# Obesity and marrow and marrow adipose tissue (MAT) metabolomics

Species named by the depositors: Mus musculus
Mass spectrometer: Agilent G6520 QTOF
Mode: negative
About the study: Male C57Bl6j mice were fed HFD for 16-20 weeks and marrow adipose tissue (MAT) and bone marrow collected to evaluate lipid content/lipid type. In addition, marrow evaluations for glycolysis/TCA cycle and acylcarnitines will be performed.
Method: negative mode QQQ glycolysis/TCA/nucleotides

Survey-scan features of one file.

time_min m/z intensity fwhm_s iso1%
4.60 217.110 5.3e3 17 15
4.65 229.110 2.5e3 18 -
4.66 292.894 2.7e3 110 -
4.81 327.021 2.0e3 62 -
4.95 215.095 2.4e3 25 -
5.19 115.078 4.1e3 10 -
5.29 245.106 5.0e3 11 -
5.36 242.179 4.1e3 9 -
5.38 261.064 2.8e3 4 -
5.43 208.073 2.0e3 306 -
5.49 143.073 2.2e3 9 -
5.53 194.908 4.4e3 308 -
5.69 207.071 1.2e4 482 -
5.72 175.045 2.1e4 530 15
5.79 121.031 7.4e3 8 12
5.81 272.886 3.8e3 180 28
5.82 127.041 2.0e3 8 -
5.86 129.057 2.3e3 9 -
6.44 356.997 2.4e3 43 -
6.47 330.922 2.8e3 41 34
6.47 622.327 2.8e3 54 -
6.47 314.908 2.4e3 33 -
6.49 249.032 1.5e4 6 -
6.50 329.096 2.0e3 61 -
6.54 261.059 4.4e3 179 -
6.89 327.020 2.2e3 103 -
7.48 437.090 4.8e3 15 17
7.83 330.923 2.0e3 136 -
8.29 327.021 2.8e3 74 22
8.38 327.024 2.8e3 10 -
8.41 163.027 2.7e3 32 -
9.24 327.022 3.2e3 57 -
9.36 141.018 2.3e3 159 -
9.75 274.054 6.3e3 350 -
9.82 112.016 4.3e3 12 8
9.90 256.237 1.9e3 8 -
9.92 250.983 2.0e3 52 -
9.97 327.021 4.0e3 126 -
9.99 276.052 2.8e3 324 -
10.05 347.091 2.8e3 294 -
10.40 317.095 2.1e3 77 -
10.62 250.983 2.0e3 47 -
10.63 389.123 2.1e3 96 -
10.72 316.065 2.8e3 312 -
10.72 489.277 1.9e3 44 -
10.80 345.092 6.2e3 332 -
10.81 331.105 2.6e3 165 -
10.85 304.065 2.1e3 166 -
10.88 288.070 2.4e3 316 -
10.90 250.984 2.2e3 43 -
10.95 326.024 1.9e3 79 -
11.11 329.095 2.3e3 272 -
11.20 347.090 2.5e3 18 -
11.33 486.253 1.9e3 98 -
11.53 503.276 2.1e3 61 -
11.63 331.105 2.3e3 34 -
11.64 389.124 2.1e3 118 -
11.66 250.984 2.0e3 39 -
11.96 327.020 4.3e3 346 -
12.02 341.035 2.0e3 156 -
12.24 488.275 1.9e3 71 -
12.29 250.984 2.1e3 25 -
12.39 325.022 8.5e3 563 -
12.62 331.105 2.6e3 35 -
12.64 326.024 1.9e3 74 -
12.70 339.037 4.1e3 388 -
12.72 388.135 2.6e3 244 -
13.20 249.977 5.3e3 522 -
13.22 331.106 2.0e3 16 -
13.24 501.267 2.3e3 173 -
13.40 540.058 1.9e5 12 19
13.40 720.064 1.1e4 13 28
13.40 662.105 7.3e3 12 33
13.42 562.040 4.2e3 14 19
13.63 250.983 2.4e3 166 -
13.67 210.998 3.2e3 17 -
13.82 248.975 1.6e5 643 -
13.93 326.025 1.9e3 95 -
14.06 174.956 5.3e3 201 -
14.06 662.105 2.5e3 11 -
14.13 290.909 2.9e3 225 -
14.21 234.924 9.4e3 225 -
14.38 331.106 2.0e3 169 -
14.41 212.931 2.0e3 157 -
14.88 199.806 3.1e3 405 -
15.11 195.812 4.8e3 469 -
15.22 250.983 2.0e3 7 -
15.31 164.838 2.0e3 426 -
15.37 255.825 2.0e3 77 -
15.39 347.094 2.0e3 9 -
15.47 197.809 6.1e3 472 -
15.47 289.912 2.3e3 228 -
15.51 330.928 1.9e3 8 -
15.56 250.983 2.0e3 27 -
15.84 330.923 1.9e3 24 -
15.95 255.825 2.0e3 43 -
16.05 309.104 5.7e3 69 -
16.12 517.282 2.0e3 179 -
16.20 250.983 2.3e3 49 -
16.25 287.914 4.9e3 227 -
16.30 444.243 2.3e3 173 -
16.30 462.271 2.2e3 125 -
16.32 515.287 2.7e3 261 -
16.34 288.912 1.4e4 342 -
16.35 130.994 2.3e3 111 -
16.39 316.066 1.9e3 163 -
16.42 347.092 2.3e3 74 -
16.45 238.981 3.4e3 49 -
16.47 470.260 3.6e3 230 -
16.47 433.298 3.4e3 151 -
16.52 268.903 3.3e3 223 -
16.52 257.928 2.0e3 109 -
16.52 275.114 1.9e3 14 -
16.62 292.894 5.9e3 222 -
16.62 366.890 3.8e3 224 -
16.63 330.925 2.1e3 17 -
16.63 504.293 2.0e3 175 -
16.67 314.908 1.9e3 122 -
16.70 315.044 2.2e3 18 -
16.72 286.914 2.8e4 229 -
16.75 291.095 2.0e3 8 -
16.75 530.320 1.9e3 16 -
16.77 370.872 2.1e3 187 -
16.80 462.269 2.2e3 29 -
16.83 329.032 4.7e3 17 -
16.83 209.936 3.6e3 397 -
16.85 364.892 6.7e3 224 -
16.85 291.091 2.8e3 10 -
16.88 188.983 4.7e3 31 -
16.90 250.985 2.0e3 7 -
16.97 310.905 5.3e3 223 -
16.98 444.243 2.5e3 47 -
17.00 211.057 3.2e3 8 -
17.00 330.924 2.2e3 27 -
17.03 346.879 2.3e3 226 22
17.05 187.099 2.9e3 21 -
17.07 530.319 2.0e3 109 -
17.15 168.989 1.9e3 31 -
17.20 117.020 1.1e4 9 -
17.23 133.015 1.3e5 9 5
17.23 115.005 3.3e4 9 5
17.23 71.015 5.6e3 9 -
17.23 74.025 3.4e3 9 -
17.23 136.026 2.1e3 9 -
17.25 137.029 6.4e4 9 -
17.25 119.018 1.8e4 9 -
17.25 236.990 6.5e3 9 15
17.25 241.003 3.2e3 9 -
17.25 314.966 3.1e3 9 17
17.25 279.037 3.0e3 6 -
17.25 275.025 2.5e3 6 -
17.25 318.984 1.9e3 10 -
17.30 198.956 1.9e3 12 -
17.33 207.016 2.1e3 8 -
17.41 138.979 3.2e3 13 -
17.45 664.121 1.4e4 9 31
17.45 806.137 7.3e3 10 35
17.45 391.574 3.5e3 10 40
17.46 784.155 1.2e5 10 32
17.46 680.115 2.8e3 10 30
17.46 792.140 2.2e3 9 37
17.53 325.022 6.7e3 28 23
17.55 366.891 3.1e3 29 -
17.58 330.923 1.9e3 6 -
17.60 207.017 5.8e3 9 9
17.66 138.983 2.7e3 23 -
17.68 229.014 3.0e4 9 -
17.70 96.970 5.6e3 18 -
17.70 306.995 2.4e3 14 -
17.76 171.008 4.1e4 9 4
17.78 212.963 3.7e3 8 12
17.79 326.966 1.1e4 8 14
17.79 343.023 3.2e3 8 -
17.79 404.943 3.2e3 7 18
17.79 386.933 3.1e3 6 -
17.81 259.025 3.9e4 10 8
17.81 265.045 2.0e4 10 -
17.81 194.909 4.1e3 15 -
17.81 384.971 2.0e3 14 -
17.83 414.980 4.0e3 8 15
17.83 337.002 3.3e3 8 19
17.84 289.035 4.4e4 9 8
17.84 387.002 6.0e3 6 13
17.84 356.993 4.9e3 6 13
17.84 363.012 2.5e3 8 -
17.86 252.917 1.0e4 5 9
17.86 348.908 5.3e3 4 -
17.86 367.012 3.8e3 9 -
17.86 426.888 2.3e3 6 26
17.86 444.987 2.3e3 5 -
17.86 272.887 2.1e3 16 -
17.88 444.910 1.9e3 9 -
17.89 366.928 7.1e3 8 23
17.89 198.956 3.3e3 34 -
17.89 290.949 2.7e3 6 -
17.96 270.942 5.0e3 12 -
18.03 257.821 2.6e3 86 -
18.03 257.927 2.1e3 41 -
18.04 297.825 2.4e3 22 20
18.04 330.923 2.3e3 14 -
